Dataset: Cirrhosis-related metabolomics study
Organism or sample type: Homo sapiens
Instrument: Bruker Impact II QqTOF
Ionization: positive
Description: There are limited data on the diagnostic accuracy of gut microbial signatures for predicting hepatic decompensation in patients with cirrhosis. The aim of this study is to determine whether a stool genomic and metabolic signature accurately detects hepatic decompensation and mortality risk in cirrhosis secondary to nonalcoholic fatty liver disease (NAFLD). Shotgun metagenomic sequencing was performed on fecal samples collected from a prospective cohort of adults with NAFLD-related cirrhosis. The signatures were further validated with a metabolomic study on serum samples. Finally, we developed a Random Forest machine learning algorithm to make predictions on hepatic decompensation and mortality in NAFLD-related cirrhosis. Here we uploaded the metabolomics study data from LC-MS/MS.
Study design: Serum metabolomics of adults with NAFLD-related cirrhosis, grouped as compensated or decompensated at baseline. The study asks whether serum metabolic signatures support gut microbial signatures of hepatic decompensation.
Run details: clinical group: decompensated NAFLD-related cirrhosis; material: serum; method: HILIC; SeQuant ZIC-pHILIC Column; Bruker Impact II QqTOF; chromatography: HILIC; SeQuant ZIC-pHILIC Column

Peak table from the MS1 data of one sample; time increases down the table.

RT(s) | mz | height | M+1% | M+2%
327 | 770.526 | 1.5e3 | - | -
327 | 786.543 | 1.4e3 | - | -
327 | 839.375 | 1.4e3 | - | -
327 | 760.860 | 1.4e3 | - | -
327 | 830.574 | 1.4e3 | 80 | -
327 | 800.955 | 1.3e3 | - | -
327 | 768.029 | 1.3e3 | 107 | -
327 | 748.850 | 1.3e3 | - | -
327 | 856.792 | 1.3e3 | - | -
327 | 755.692 | 1.3e3 | 148 | -
327 | 868.595 | 1.2e3 | - | -
327 | 827.172 | 1.2e3 | - | -
327 | 741.183 | 1.2e3 | 100 | -
327 | 736.353 | 1.2e3 | - | -
327 | 799.555 | 1.2e3 | - | -
327 | 812.964 | 1.2e3 | - | -
327 | 731.343 | 1.1e3 | 96 | -
327 | 763.029 | 1.1e3 | 144 | -
327 | 734.010 | 1.1e3 | - | -
327 | 871.594 | 1.1e3 | - | -
327 | 738.678 | 1.1e3 | 96 | -
327 | 709.335 | 1.1e3 | - | -
327 | 736.178 | 1.1e3 | 145 | -
327 | 712.489 | 1.1e3 | - | -
327 | 756.520 | 1.0e3 | - | -
327 | 792.730 | 1.0e3 | - | -
327 | 770.041 | 1.0e3 | 114 | -
327 | 753.688 | 9.8e2 | - | -
327 | 763.128 | 9.7e2 | - | -
327 | 744.517 | 9.6e2 | - | -
327 | 765.861 | 9.6e2 | - | -
327 | 797.954 | 9.4e2 | - | -
327 | 702.323 | 9.3e2 | - | -
327 | 782.871 | 9.3e2 | - | -
327 | 783.038 | 8.7e2 | - | -
327 | 731.834 | 7.7e2 | - | -
330 | 777.538 | 2.2e3 | 57 | -
330 | 792.548 | 2.1e3 | - | -
330 | 862.594 | 2.1e3 | - | -
330 | 894.613 | 2.0e3 | - | -
330 | 853.587 | 1.9e3 | - | -
330 | 731.506 | 1.9e3 | - | -
330 | 856.592 | 1.8e3 | - | -
330 | 794.555 | 1.8e3 | 72 | 48
330 | 809.960 | 1.8e3 | - | -
330 | 812.564 | 1.7e3 | - | -
330 | 787.543 | 1.7e3 | - | -
330 | 850.588 | 1.7e3 | - | -
330 | 845.184 | 1.7e3 | - | -
330 | 824.758 | 1.6e3 | - | -
330 | 824.569 | 1.5e3 | - | -
330 | 833.176 | 1.5e3 | - | -
330 | 746.017 | 1.5e3 | 93 | -
330 | 859.789 | 1.5e3 | - | -
330 | 787.709 | 1.5e3 | - | -
330 | 804.725 | 1.5e3 | - | -
330 | 897.618 | 1.5e3 | - | -
330 | 851.188 | 1.5e3 | - | -
330 | 815.957 | 1.5e3 | - | -
330 | 760.692 | 1.4e3 | 80 | -
330 | 844.581 | 1.4e3 | - | -
330 | 868.398 | 1.4e3 | - | -
330 | 753.190 | 1.4e3 | 93 | -
330 | 770.366 | 1.4e3 | - | -
330 | 815.563 | 1.4e3 | - | -
330 | 865.592 | 1.4e3 | - | -
330 | 903.625 | 1.4e3 | - | -
330 | 814.559 | 1.4e3 | - | -
330 | 841.579 | 1.4e3 | - | -
330 | 821.369 | 1.4e3 | - | -
330 | 801.550 | 1.3e3 | 79 | -
330 | 810.360 | 1.3e3 | - | -
330 | 865.199 | 1.3e3 | - | -
330 | 848.182 | 1.3e3 | - | -
330 | 750.691 | 1.3e3 | 89 | -
330 | 771.532 | 1.3e3 | - | -
330 | 839.179 | 1.3e3 | - | -
330 | 736.344 | 1.3e3 | - | -
330 | 758.028 | 1.3e3 | 101 | -
330 | 807.157 | 1.2e3 | - | -
330 | 714.495 | 1.2e3 | - | -
330 | 826.567 | 1.2e3 | - | -
330 | 841.785 | 1.2e3 | - | -
330 | 847.783 | 1.2e3 | - | -
330 | 859.596 | 1.2e3 | - | -
330 | 806.960 | 1.2e3 | - | -
330 | 783.355 | 1.2e3 | - | -
330 | 853.399 | 1.2e3 | - | -
330 | 798.151 | 1.2e3 | - | -
330 | 816.560 | 1.2e3 | - | -
330 | 821.740 | 1.2e3 | - | -
330 | 923.636 | 1.2e3 | - | -
330 | 767.865 | 1.2e3 | 112 | -
330 | 780.941 | 1.1e3 | - | -
330 | 462.196 | 1.1e3 | - | -
330 | 780.042 | 1.1e3 | - | -
330 | 865.390 | 1.1e3 | - | -
330 | 856.393 | 1.1e3 | - | -
330 | 847.589 | 1.1e3 | - | -
330 | 774.535 | 1.1e3 | - | -
330 | 739.178 | 1.1e3 | - | -
330 | 853.989 | 1.1e3 | - | -
330 | 794.882 | 1.1e3 | - | -
330 | 813.161 | 1.1e3 | - | -
330 | 798.350 | 1.1e3 | - | -
330 | 859.196 | 1.1e3 | - | -
330 | 774.935 | 1.1e3 | - | -
330 | 935.645 | 1.1e3 | - | -
330 | 777.871 | 1.1e3 | - | -
330 | 724.335 | 1.1e3 | - | -
330 | 821.964 | 1.0e3 | - | -
330 | 929.641 | 1.0e3 | - | -
330 | 838.981 | 1.0e3 | - | -
330 | 824.966 | 1.0e3 | - | -
330 | 914.831 | 1.0e3 | - | -
330 | 883.008 | 1.0e3 | - | -
330 | 860.589 | 9.9e2 | - | -
330 | 707.159 | 9.8e2 | - | -
330 | 876.603 | 9.8e2 | - | -
330 | 900.219 | 9.3e2 | - | -
330 | 704.651 | 8.8e2 | - | -
333 | 806.559 | 2.8e3 | - | -
333 | 833.573 | 2.7e3 | - | -
333 | 299.139 | 2.4e3 | - | -
333 | 809.561 | 2.2e3 | 58 | 51
333 | 780.542 | 1.9e3 | - | -
333 | 874.602 | 1.9e3 | - | -
333 | 785.041 | 1.7e3 | 69 | -
333 | 721.496 | 1.6e3 | 63 | -
333 | 782.709 | 1.6e3 | - | -
333 | 783.549 | 1.6e3 | - | -
333 | 753.358 | 1.6e3 | - | -
333 | 815.764 | 1.6e3 | - | -
333 | 880.207 | 1.6e3 | - | -
333 | 891.615 | 1.6e3 | - | -
333 | 883.605 | 1.6e3 | - | -
333 | 877.603 | 1.6e3 | - | -
333 | 784.548 | 1.5e3 | 87 | -
333 | 844.982 | 1.5e3 | - | -
333 | 830.561 | 1.5e3 | 73 | -
333 | 830.375 | 1.5e3 | - | -
333 | 894.813 | 1.4e3 | - | -
333 | 839.577 | 1.4e3 | - | -
333 | 726.673 | 1.4e3 | - | -
333 | 790.045 | 1.4e3 | - | -
333 | 772.708 | 1.4e3 | - | -
333 | 819.565 | 1.3e3 | - | -
333 | 859.394 | 1.3e3 | - | -
333 | 733.511 | 1.3e3 | 85 | -
333 | 726.504 | 1.3e3 | - | -
333 | 721.667 | 1.3e3 | 81 | -
333 | 729.170 | 1.3e3 | 90 | -
333 | 738.512 | 1.2e3 | 86 | -
333 | 871.197 | 1.2e3 | - | -
333 | 155.082 | 1.2e3 | - | -
333 | 797.218 | 1.2e3 | 121 | -
333 | 909.625 | 1.2e3 | - | -
333 | 838.579 | 1.2e3 | - | -
333 | 741.348 | 1.2e3 | 83 | -
333 | 775.367 | 1.2e3 | 82 | -
333 | 880.604 | 1.1e3 | - | -
333 | 755.528 | 1.1e3 | 109 | -
333 | 850.985 | 1.1e3 | - | -
333 | 888.610 | 1.1e3 | - | -
333 | 743.352 | 1.1e3 | 131 | -
333 | 790.214 | 1.1e3 | - | -
333 | 724.502 | 1.1e3 | - | -
333 | 835.980 | 1.1e3 | - | -
333 | 786.737 | 9.4e2 | - | -
333 | 700.483 | 8.7e2 | - | -
333 | 781.139 | 8.7e2 | - | -
333 | 773.369 | 8.6e2 | - | -
336 | 160.096 | 2.0e3 | - | -
336 | 971.659 | 1.4e3 | - | -
339 | 145.098 | 2.1e3 | - | -
339 | 915.626 | 2.0e3 | - | -
339 | 959.631 | 1.8e3 | - | -
342 | 149.027 | 2.9e3 | - | -
342 | 526.291 | 2.4e3 | - | -
342 | 943.596 | 2.0e3 | - | -
342 | 975.644 | 1.1e3 | - | -
345 | 540.367 | 1.7e3 | - | -
345 | 100.076 | 1.6e3 | - | -
345 | 684.401 | 1.4e3 | - | -
345 | 330.165 | 1.2e3 | - | -
345 | 973.625 | 8.5e2 | 82 | -
345 | 172.134 | 6.4e2 | - | -
345 | 675.352 | 5.6e2 | - | -
345 | 160.076 | 5.5e2 | - | -
345 | 998.618 | 5.5e2 | - | -
348 | 480.307 | 3.1e3 | - | -
348 | 156.066 | 2.5e3 | - | -
348 | 287.160 | 2.4e3 | - | -
348 | 263.103 | 1.9e3 | - | -
348 | 569.345 | 1.4e3 | - | -
348 | 255.098 | 1.2e3 | - | -
348 | 79.075 | 9.4e2 | - | -
348 | 170.082 | 9.0e2 | - | -
348 | 188.092 | 8.3e2 | - | -
348 | 177.076 | 8.1e2 | - | -
